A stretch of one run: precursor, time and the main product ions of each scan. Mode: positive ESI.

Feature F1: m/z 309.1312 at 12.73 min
81.0735;145
125.0282;85
135.0401;88
197.0426;85
210.0552;85
212.0931;92
226.9473;88
230.1146;85
274.0821;95
309.1282;1000

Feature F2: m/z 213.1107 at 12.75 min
145.9606;32
156.0558;78
167.1192;55
172.0721;95
213.1138;1000

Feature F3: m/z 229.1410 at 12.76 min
127.0853;32
144.0856;40
145.9545;38
148.0863;74
181.9680;34
186.9784;73
187.1227;50
190.1062;32
211.1273;99
229.1404;1000

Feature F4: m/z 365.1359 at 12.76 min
101.0711;47
159.9750;55
160.8553;55
237.0891;58
280.2651;49
305.1646;62
347.1600;47
347.2834;62
363.2708;78
365.1372;1000

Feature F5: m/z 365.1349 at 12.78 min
178.1664;36
226.1507;39
226.9551;35
241.1381;36
263.1682;35
301.0691;50
323.3403;60
363.2206;33
363.2969;57
365.1346;1000

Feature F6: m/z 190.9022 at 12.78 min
104.0006;697
148.0850;515
149.9494;727
150.1037;666
162.1302;1000
164.0753;727
184.9811;545

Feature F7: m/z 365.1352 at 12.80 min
90.9754;49
165.1348;56
209.0876;42
226.9491;56
230.9842;72
285.0656;74
301.2841;56
319.1911;56
321.1739;79
365.1348;1000

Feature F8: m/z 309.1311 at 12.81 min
146.0963;130
171.0314;113
186.9963;139
188.0680;104
222.1550;104
225.9597;125
228.9747;130
237.1718;117
274.0948;134
309.1280;1000

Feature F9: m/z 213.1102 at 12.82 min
112.0771;116
126.1104;91
132.0550;91
168.0401;96
168.0737;106
174.1272;151
187.1372;126
195.0810;111
203.9779;157
213.1107;1000

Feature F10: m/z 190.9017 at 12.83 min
107.9677;429
125.0708;571
133.0677;732
135.0876;482
148.1119;446
149.0841;607
149.1086;643
173.0782;1000
175.0988;429
176.0780;482

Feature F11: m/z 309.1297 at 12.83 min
116.9704;85
167.0335;108
172.0567;79
186.9809;92
237.1082;104
240.9022;104
251.1083;168
272.0844;82
307.1866;133
309.1295;1000

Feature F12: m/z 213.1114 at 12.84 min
97.1019;97
130.0871;61
172.0699;146
174.0954;105
213.1103;1000

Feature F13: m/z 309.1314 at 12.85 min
107.9669;140
153.0440;150
199.1159;117
249.0739;103
251.0844;107
288.1147;122
289.3181;122
307.1536;150
307.1966;135
309.1306;1000

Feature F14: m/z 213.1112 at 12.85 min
84.0827;58
123.1167;63
129.0458;76
130.0833;91
135.1689;76
171.9444;73
172.0724;63
175.1070;38
213.1141;1000

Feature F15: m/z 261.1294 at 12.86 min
101.0702;84
151.0106;130
155.0783;100
177.1140;94
180.9526;87
198.9515;80
221.9749;70
227.1486;77
252.9112;84
261.1310;1000

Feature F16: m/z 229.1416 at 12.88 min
104.9006;40
145.9612;28
147.8966;28
161.0629;30
163.9640;52
186.9816;65
189.1109;42
206.9973;35
213.1344;26
229.1406;1000

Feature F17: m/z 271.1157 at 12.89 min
109.1007;89
135.0032;80
148.0860;53
169.0179;97
189.1110;80
225.1114;71
229.1314;89
230.1323;71
271.1137;1000

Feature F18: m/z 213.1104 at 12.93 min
130.0672;52
130.0879;104
170.1858;57
173.0918;46
188.1266;54
194.0493;26
194.1517;46
195.1392;133
196.0726;37
213.1140;1000

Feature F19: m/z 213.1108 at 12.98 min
130.0824;182
172.9177;76
173.0966;66
174.0865;50
179.0990;66
196.8697;94
197.1086;57
199.0940;76
211.0220;85
213.1136;1000

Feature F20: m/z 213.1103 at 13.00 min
129.0511;56
130.0890;60
166.9212;43
173.0964;50
174.1140;43
213.1125;1000

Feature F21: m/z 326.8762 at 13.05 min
90.9754;1000
158.9642;416
163.1091;130
207.8656;126
236.8965;135
251.9068;155
263.8866;155
267.0678;155
284.9091;213
295.2241;159

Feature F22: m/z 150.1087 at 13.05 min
87.0261;84
108.0057;94
109.0780;88
111.0552;81
116.9659;55
120.9887;81
127.0096;75
132.0974;84
150.1065;1000

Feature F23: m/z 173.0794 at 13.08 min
130.0641;147
155.9382;53
173.0789;1000

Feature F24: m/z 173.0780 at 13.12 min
87.0449;35
126.0422;33
127.9541;31
130.0642;134
173.0774;1000

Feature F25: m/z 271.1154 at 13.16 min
80.9471;795
124.0935;641
213.1172;1000
230.0109;564
232.0719;692
234.1105;718
269.1444;692
269.2687;410

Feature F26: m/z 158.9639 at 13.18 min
90.9778;1000
158.9618;127

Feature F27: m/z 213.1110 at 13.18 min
115.0756;81
130.0875;233
149.0007;62
174.0988;68
175.1120;41
213.1134;1000

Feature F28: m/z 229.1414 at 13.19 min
145.9550;121
148.0906;57
153.1402;32
162.9962;86
163.9608;31
181.9632;39
186.9549;30
186.9770;34
189.1119;52
229.1399;1000

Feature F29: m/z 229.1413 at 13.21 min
131.0530;31
146.9567;25
163.9691;32
165.9611;27
188.9768;47
189.1116;22
202.9980;51
204.9841;24
211.1253;24
229.1398;1000

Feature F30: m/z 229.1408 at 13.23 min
119.9687;54
131.9700;27
143.9581;31
145.9546;26
163.9651;49
172.0933;34
186.9622;31
189.1129;32
211.1281;44
229.1408;1000

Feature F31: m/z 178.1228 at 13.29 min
100.9930;38
119.0491;108
134.0838;79
136.0844;58
138.0864;60
150.0986;70
151.1313;62
171.9478;38
178.1239;1000

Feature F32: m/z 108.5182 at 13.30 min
80.9416;605
99.5140;1000
101.3582;474

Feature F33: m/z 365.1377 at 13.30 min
90.9760;137
196.9830;43
226.9425;39
249.0533;48
267.0649;65
304.1847;43
321.1599;39
363.2434;45
363.2793;54
365.1395;1000

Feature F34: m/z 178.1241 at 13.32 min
95.0153;116
119.0481;98
135.0683;102
135.0915;169
136.0884;209
137.1084;102
178.1236;1000

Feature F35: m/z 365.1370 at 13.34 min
226.9535;301
227.9610;59
228.9602;62
237.0806;65
243.0990;84
291.1594;65
297.1891;84
363.2003;96
363.2586;118
365.1367;1000

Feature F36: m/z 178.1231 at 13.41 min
91.0505;58
99.0380;71
101.0009;79
119.0333;46
119.0482;40
120.0548;46
135.0890;26
135.9268;36
161.9662;50
178.1243;1000

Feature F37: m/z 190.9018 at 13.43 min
107.0605;865
121.0732;703
122.9653;919
125.0748;757
133.0735;595
147.0783;1000
164.1032;757
164.1194;811
167.9416;757
189.1133;1000

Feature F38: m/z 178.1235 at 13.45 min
119.0493;122
122.0587;74
132.1008;52
135.9221;100
136.0525;85
138.0755;74
160.0691;85
161.1013;89
162.1037;96
178.1246;1000

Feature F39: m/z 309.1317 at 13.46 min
90.9805;110
239.9128;65
242.9232;60
260.8872;32
262.8693;50
266.1645;52
270.0611;60
307.1147;42
307.1918;52
309.1298;1000

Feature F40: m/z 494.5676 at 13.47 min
90.9774;33
158.9674;55
318.7911;21
357.1509;20
435.2696;18
437.0104;20
450.9608;19
489.8008;42
492.4516;25
494.5667;1000

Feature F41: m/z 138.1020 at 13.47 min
79.0155;138
138.1015;1000

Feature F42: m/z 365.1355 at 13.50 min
98.0681;68
158.9660;117
161.0179;57
174.1282;100
193.0851;77
243.0935;122
296.8506;68
363.1827;148
363.2489;54
365.1370;1000

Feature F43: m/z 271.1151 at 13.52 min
94.0915;86
123.0135;109
133.9709;114
148.0840;223
198.9553;100
230.1404;100
242.0758;91
242.1483;77
247.9693;100
271.1124;1000

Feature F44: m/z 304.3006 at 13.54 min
91.0551;161
168.0401;66
170.0288;66
190.0205;54
212.2371;198
235.1010;61
281.1291;59
287.1124;71
302.1513;54
304.3027;1000

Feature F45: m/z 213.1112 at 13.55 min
130.0838;31
174.1162;42
190.9374;52
198.0846;37
213.1126;1000

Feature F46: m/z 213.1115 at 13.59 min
86.0977;75
129.0410;93
130.0918;69
131.0876;78
145.0427;63
147.0044;78
172.0843;158
173.0738;78
197.1085;69
213.1141;1000

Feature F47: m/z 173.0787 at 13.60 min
130.0592;196
147.0768;22
157.0628;27
173.0770;1000

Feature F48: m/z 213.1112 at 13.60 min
130.0580;34
130.0855;173
131.0889;73
134.0930;48
147.0902;89
170.1889;73
172.1033;50
173.0939;30
195.1302;25
213.1117;1000

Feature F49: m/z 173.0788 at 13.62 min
85.0776;31
118.0839;33
130.0592;129
144.0781;43
173.0785;1000

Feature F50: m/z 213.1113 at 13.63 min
130.0900;151
131.0201;45
153.1424;43
154.0896;43
169.0972;29
179.1048;43
196.2061;50
213.1137;1000

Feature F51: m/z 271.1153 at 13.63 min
148.0912;90
197.0937;107
205.9136;86
225.1139;102
226.0803;152
230.1314;115
252.1253;90
254.2513;94
269.1800;123
271.1148;1000

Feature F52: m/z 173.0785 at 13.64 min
130.0640;201
131.0662;48
146.0689;38
173.0783;1000

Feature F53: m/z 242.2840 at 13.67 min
85.0727;757
85.1016;784
115.9627;811
133.9742;703
134.0737;1000
135.0521;649
184.2079;757
184.8859;540
200.1136;784
203.0626;621

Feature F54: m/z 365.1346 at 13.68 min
90.9774;116
193.1216;61
226.9168;48
226.9498;40
263.0909;59
265.1031;42
294.2714;42
298.9664;39
363.2330;39
365.1364;1000

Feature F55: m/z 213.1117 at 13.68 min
107.0855;40
108.0814;58
129.0497;52
130.0850;110
169.0878;29
190.9266;43
213.1112;1000

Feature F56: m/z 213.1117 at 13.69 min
109.0622;78
112.0774;93
127.0343;74
130.0890;71
155.0402;67
172.0880;108
195.1269;119
198.1019;45
213.1128;1000

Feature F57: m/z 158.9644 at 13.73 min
90.9772;1000

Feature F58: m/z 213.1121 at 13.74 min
111.0899;139
130.0913;258
153.1595;86
167.1243;163
182.0851;96
183.0903;86
197.1102;77
211.1021;105
213.1109;1000

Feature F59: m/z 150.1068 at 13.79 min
80.9475;284
109.0762;159
121.0715;95
132.1067;129
133.0766;112
135.0900;52
150.1081;1000

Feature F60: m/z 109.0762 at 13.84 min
107.9659;57
108.0780;78
108.9466;44
109.0769;1000

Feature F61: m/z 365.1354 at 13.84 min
90.9782;71
158.9643;43
162.9986;48
226.9541;111
230.9730;26
326.1738;31
341.8511;32
348.4081;33
363.1808;33
365.1372;1000

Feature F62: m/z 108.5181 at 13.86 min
98.9488;317
99.5108;650
108.5167;1000

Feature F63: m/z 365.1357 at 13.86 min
90.9735;36
158.9639;233
162.9057;45
189.1121;33
226.9583;78
250.9648;31
363.1633;45
363.2105;45
363.2523;36
365.1350;1000

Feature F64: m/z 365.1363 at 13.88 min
90.9736;99
184.8917;52
216.0823;52
226.9523;67
243.1032;40
259.1002;46
279.1492;48
363.1655;42
363.2793;69
365.1352;1000

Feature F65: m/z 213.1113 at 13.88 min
85.0557;133
128.1060;113
130.0850;110
143.0033;66
145.0437;76
172.0838;73
198.0945;63
213.1141;1000

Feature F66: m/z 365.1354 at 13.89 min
90.9766;37
158.9678;75
162.9956;88
219.1058;37
226.9483;124
227.9490;34
243.0987;58
268.9637;36
301.9633;44
365.1358;1000

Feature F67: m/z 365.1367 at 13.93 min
91.9836;32
158.9637;90
226.9521;123
238.1274;36
258.0860;39
265.1485;31
298.0399;32
363.1670;48
363.2475;52
365.1367;1000

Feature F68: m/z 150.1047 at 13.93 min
80.9461;141
83.0700;108
93.0662;44
107.0841;84
108.8988;84
124.0866;71
150.1086;1000

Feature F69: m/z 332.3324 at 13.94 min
189.0664;139
208.1309;96
240.2666;297
252.1748;120
272.0781;100
273.2269;115
274.1204;167
296.0833;124
330.2055;105
332.3337;1000

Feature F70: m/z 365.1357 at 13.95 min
90.9810;40
158.9621;118
162.9988;64
226.9547;49
234.9726;37
307.1472;49
319.1228;58
363.1880;77
363.2580;54
365.1361;1000

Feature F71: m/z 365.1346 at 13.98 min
114.0580;93
158.9640;187
163.0025;97
176.1353;111
181.0180;128
192.9652;114
226.9485;114
298.9720;135
363.1819;152
365.1339;1000

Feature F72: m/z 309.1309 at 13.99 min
205.1326;80
226.9512;77
235.0914;80
265.1017;73
269.1256;56
269.1515;122
285.8458;91
303.9940;52
307.1472;77
309.1339;1000

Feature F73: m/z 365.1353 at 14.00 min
90.9717;27
119.9591;32
158.9722;31
171.1064;41
193.1011;41
226.9521;131
243.0963;34
253.1545;34
363.1886;30
365.1345;1000

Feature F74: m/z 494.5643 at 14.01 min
158.9635;46
270.3247;30
357.1403;30
382.8003;23
404.2586;25
425.3213;24
443.8187;25
451.3524;28
491.3030;24
494.5636;1000

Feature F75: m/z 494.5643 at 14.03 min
226.0409;16
230.2151;23
255.1269;19
285.8131;18
385.0272;19
413.0639;20
472.8351;23
489.7754;25
492.1380;16
494.5658;1000

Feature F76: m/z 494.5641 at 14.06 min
90.9760;19
166.1046;30
254.2872;20
296.2860;24
354.0804;30
380.8264;26
451.7948;19
472.0695;19
492.4821;35
494.5650;1000

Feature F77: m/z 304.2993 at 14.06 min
90.9766;81
91.0555;70
115.9606;42
160.0308;56
177.0141;65
212.2351;469
234.9969;67
246.0780;70
302.2570;42
304.3026;1000

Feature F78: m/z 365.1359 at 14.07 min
90.9775;113
117.9585;43
158.9638;47
159.9709;30
209.0728;38
226.9514;195
247.1391;32
252.8805;37
270.8926;53
365.1347;1000

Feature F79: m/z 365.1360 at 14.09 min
90.9754;105
101.0563;85
158.9612;120
226.9634;132
227.9866;70
230.9881;72
308.1895;62
363.1851;65
363.2467;72
365.1350;1000

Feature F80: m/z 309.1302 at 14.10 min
90.9766;52
112.0389;126
150.0554;119
225.1033;86
258.8729;78
269.0162;115
270.2940;82
292.1063;93
307.1926;297
309.1267;1000

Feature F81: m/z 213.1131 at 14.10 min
130.0857;232
185.1162;48
194.1526;80
195.0926;74
197.0679;57
213.1134;1000

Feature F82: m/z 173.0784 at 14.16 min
130.0633;119
146.0762;33
158.0911;39
173.0784;1000

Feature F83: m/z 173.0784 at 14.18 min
90.9765;34
130.0582;23
131.0899;63
133.9314;34
173.0799;1000

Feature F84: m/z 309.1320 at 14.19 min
103.0420;89
151.0482;89
158.0426;92
162.0919;92
199.2416;95
221.1141;107
240.8979;101
241.0427;110
307.1397;95
309.1301;1000

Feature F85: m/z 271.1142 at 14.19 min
124.0883;758
140.1039;546
149.0731;758
189.1192;788
190.9061;879
204.0494;1000
225.1128;940
229.0957;697
231.1420;849
249.0070;667

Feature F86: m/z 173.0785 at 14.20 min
130.0626;145
131.0457;42
131.0788;34
131.9276;32
173.0775;1000

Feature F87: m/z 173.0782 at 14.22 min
130.0764;53
132.0654;53
144.0838;47
173.0791;1000

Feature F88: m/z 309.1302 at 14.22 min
125.0565;74
226.9523;74
250.8507;119
266.1691;74
268.2990;77
274.0870;190
296.1910;152
307.1965;90
307.2256;116
309.1305;1000

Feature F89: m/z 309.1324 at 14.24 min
111.0737;86
207.1093;90
225.1368;102
241.9698;131
250.0568;102
265.1379;94
269.2990;78
294.1987;98
307.2014;110
309.1310;1000

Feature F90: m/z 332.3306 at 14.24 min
91.0555;131
184.0934;64
196.0806;78
219.1786;95
286.1402;64
314.0824;173
314.3382;72
315.0938;117
330.3761;95
332.3354;1000

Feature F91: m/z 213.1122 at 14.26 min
97.1030;42
128.1067;40
170.9202;42
171.0264;46
172.1151;42
174.1035;48
195.1207;56
198.1096;26
213.1131;1000

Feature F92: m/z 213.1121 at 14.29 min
129.0374;65
130.0865;134
132.0559;98
138.0909;57
145.0429;54
213.1114;1000

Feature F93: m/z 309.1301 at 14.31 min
142.9981;72
174.0233;91
196.0850;134
231.1353;52
237.1086;88
264.1432;49
267.1151;46
309.1297;1000

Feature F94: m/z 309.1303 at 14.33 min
82.9458;52
90.9766;54
198.1268;52
263.0494;47
268.3004;50
274.0919;45
307.1467;135
307.1834;50
307.2256;79
309.1291;1000

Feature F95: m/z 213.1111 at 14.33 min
126.0504;75
130.0793;144
171.0950;102
184.0868;82
200.7927;98
213.1133;1000

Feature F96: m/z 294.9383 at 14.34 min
80.9419;135
90.9772;561
101.0703;103
131.1352;140
158.9208;154
158.9626;453
174.1010;122
226.9508;1000
254.1422;238
293.1355;271

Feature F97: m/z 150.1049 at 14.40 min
80.9504;116
118.0104;79
132.1038;63
136.0980;40
150.1013;1000

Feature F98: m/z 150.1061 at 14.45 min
82.9441;51
91.0540;44
96.0667;60
123.0872;74
126.0670;81
126.9175;53
127.0128;55
150.1078;1000

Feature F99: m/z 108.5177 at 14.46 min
93.0603;412
98.9488;1000

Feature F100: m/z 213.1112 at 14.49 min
130.0844;87
145.0409;41
146.0485;46
170.1906;53
173.0990;50
213.1151;1000

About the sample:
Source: Mus musculus
Acquired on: maXis
Project: CalTech murine model autism study
Tags: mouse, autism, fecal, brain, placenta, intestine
